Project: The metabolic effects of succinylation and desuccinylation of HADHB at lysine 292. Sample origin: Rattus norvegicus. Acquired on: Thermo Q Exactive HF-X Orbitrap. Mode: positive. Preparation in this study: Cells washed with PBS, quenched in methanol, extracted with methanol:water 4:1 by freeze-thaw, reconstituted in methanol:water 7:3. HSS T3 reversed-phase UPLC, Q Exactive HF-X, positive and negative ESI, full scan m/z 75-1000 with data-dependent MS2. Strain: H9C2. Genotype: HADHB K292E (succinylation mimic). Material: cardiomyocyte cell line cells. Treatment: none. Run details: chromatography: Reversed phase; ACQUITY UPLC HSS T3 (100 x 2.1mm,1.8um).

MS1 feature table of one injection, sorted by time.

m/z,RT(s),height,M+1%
149.016,553,8.6e5,-
91.028,554,1.0e6,-
163.124,554,9.3e5,-
263.012,554,8.8e5,-
85.051,554,8.1e5,-
171.101,554,7.8e5,-
239.011,555,1.1e6,-
316.905,555,7.3e5,-
115.522,556,3.1e6,-
111.969,556,2.2e6,-
332.934,556,1.8e6,-
185.050,556,1.6e6,-
121.024,556,1.4e6,-
112.967,556,1.4e6,-
129.992,556,1.2e6,-
247.965,556,9.9e5,-
150.020,556,8.0e5,-
117.025,556,7.4e5,-
148.061,556,6.9e5,-
107.049,556,5.0e5,-
227.060,556,2.9e6,-
126.022,556,1.3e6,-
132.536,556,7.6e5,-
129.492,556,6.7e5,-
165.994,557,3.5e6,-
190.050,557,2.8e6,-
143.040,557,2.6e6,-
89.068,557,7.5e5,-
140.523,558,9.4e5,-
253.963,558,9.3e5,-
120.102,559,8.6e5,-
149.016,559,8.0e5,-
238.953,559,7.3e5,-
191.963,559,6.5e5,-
186.118,559,5.6e5,-
294.978,559,2.0e6,-
148.097,559,7.4e5,-
213.016,560,7.3e5,-
127.034,561,1.3e6,-
111.025,561,8.1e5,-
128.992,561,8.1e5,-
163.968,561,7.9e5,-
172.133,561,7.0e5,-
215.164,561,5.1e5,-
440.087,561,4.9e5,-
153.077,562,8.7e5,-
98.981,562,7.7e5,-
186.024,562,7.6e5,-
132.536,562,6.5e5,-
142.086,562,5.7e5,-
217.011,562,4.8e5,-
610.179,563,1.8e6,-
143.070,563,7.6e5,-
97.534,563,6.4e5,-
197.021,564,1.6e6,-
308.279,564,8.1e5,-
75.057,564,6.2e5,-
284.972,565,8.6e5,-
206.147,565,7.7e5,-
186.044,565,7.4e5,-
257.022,566,8.6e5,-
549.974,566,7.4e5,-
102.128,566,6.7e5,-
124.076,566,5.9e5,-
85.050,566,5.7e5,-
209.154,567,6.0e5,-
207.994,567,4.9e5,-
83.067,568,8.0e5,-
163.047,568,7.4e5,-
75.057,568,6.9e5,-
150.506,568,5.0e5,-
154.086,568,4.9e5,-
208.016,568,4.8e5,-
126.535,569,8.8e5,-
136.940,569,8.7e5,-
110.014,569,1.0e6,-
403.361,569,6.4e5,-
508.004,569,4.9e5,-
168.123,570,6.5e5,-
200.033,570,4.8e5,-
166.023,571,5.6e5,-
245.961,571,5.4e5,-
190.967,572,5.7e5,-
132.077,572,6.5e5,-
201.999,572,5.6e5,-
198.017,572,4.6e5,-
217.010,572,4.5e5,-
684.208,573,7.4e5,-
252.019,574,7.6e5,-
197.154,574,5.0e5,-
227.200,574,4.9e5,-
186.119,575,6.3e5,-
179.107,575,6.0e5,-
684.198,575,7.9e5,-
146.053,576,5.3e5,-
153.041,576,4.9e5,-
163.031,577,5.3e5,-
211.941,577,4.9e5,-
88.040,578,3.2e6,-
125.071,578,5.8e5,-
111.056,578,5.3e5,-
129.992,578,5.1e5,-
166.978,578,4.3e5,-
102.038,578,5.8e5,-
228.231,578,4.9e5,-
269.247,578,4.0e5,-
149.060,579,6.7e5,-
207.994,579,5.1e5,-
172.133,580,7.4e5,-
224.092,580,6.5e5,-
114.087,580,5.4e5,-
177.127,580,4.7e5,-
197.017,581,1.2e6,-
106.050,581,6.4e5,-
83.067,581,6.3e5,-
127.123,581,5.9e5,-
223.096,581,5.4e5,-
206.147,581,7.7e5,-
339.345,582,5.6e5,-
84.045,583,5.6e6,-
274.274,583,7.7e5,-
93.141,583,6.6e5,-
88.080,583,5.6e5,-
145.065,583,4.6e5,-
594.159,583,4.3e5,-
168.066,583,4.2e5,-
125.071,584,5.7e5,-
149.132,584,4.9e5,-
148.097,584,5.8e5,-
281.165,584,5.8e5,-
247.965,585,5.1e5,-
223.170,586,4.7e5,-
85.077,587,6.4e6,-
101.072,587,3.9e6,-
153.077,587,7.8e5,-
83.067,587,5.8e5,-
114.894,588,6.5e5,-
102.533,588,4.1e5,-
156.139,589,5.5e5,-
684.198,590,6.8e5,-
308.279,590,6.4e5,-
199.096,590,4.2e5,-
118.984,591,6.7e5,-
146.053,591,5.5e5,-
148.060,592,7.5e5,-
166.979,592,6.7e5,-
187.133,592,6.2e5,-
126.022,592,5.9e5,-
88.048,592,5.1e5,-
168.124,593,5.4e5,-
200.173,593,5.3e5,-
224.091,593,5.1e5,-
181.086,593,4.7e5,-
114.526,593,7.8e5,-
106.066,593,6.9e5,-
215.127,593,6.0e5,-
327.078,593,5.8e5,-
211.170,593,5.6e5,-
179.143,593,5.6e5,-
268.063,593,5.6e5,-
177.127,593,4.6e5,-
116.053,593,4.3e5,-
207.138,593,3.8e5,-
239.237,596,5.5e5,-
